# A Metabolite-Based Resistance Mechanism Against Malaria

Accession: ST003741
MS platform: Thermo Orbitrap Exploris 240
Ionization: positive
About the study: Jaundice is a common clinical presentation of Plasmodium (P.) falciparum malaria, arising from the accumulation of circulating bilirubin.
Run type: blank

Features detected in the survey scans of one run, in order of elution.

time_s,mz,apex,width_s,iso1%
285,96.0680,1.9e4,19,-
285,72.0680,1.7e4,9,-
285,452.3574,1.1e4,121,-
285,184.1328,1.1e4,9,-
285,161.1281,1.0e4,17,-
285,181.1696,9.7e3,22,-
285,209.2008,9.7e3,12,-
285,269.2583,9.4e3,29,-
286,172.1021,3.1e4,7,-
286,331.1177,2.8e4,99,-
286,332.3202,1.4e4,21,-
287,375.3042,2.8e4,88,-
287,396.3313,1.1e4,10,-
287,306.0266,1.1e4,21,-
287,98.0598,1.0e4,9,-
287,389.3199,9.4e3,7,-
288,286.9821,1.4e4,14,-
288,199.1437,9.4e3,14,-
289,162.1122,2.8e4,23,-
289,125.0973,2.4e4,13,-
289,172.1146,2.0e4,5,-
289,227.1751,1.2e4,118,-
289,248.1429,1.0e4,24,-
289,351.2120,9.5e3,14,-
290,709.4959,1.1e4,32,-
291,173.1031,2.3e4,18,-
291,216.0699,1.8e4,19,-
291,315.0577,1.6e4,19,-
291,210.1122,1.6e4,18,-
291,447.3419,1.3e4,152,-
291,354.3109,1.2e4,34,-
291,171.1206,1.1e4,36,-
291,151.0350,1.0e4,7,-
291,498.3991,1.0e4,11,-
291,328.1959,9.9e3,26,-
292,280.2630,2.2e4,255,-
292,137.0691,1.6e4,18,-
292,275.0290,1.6e4,19,-
292,178.0351,1.4e4,52,-
292,426.2690,1.2e4,31,-
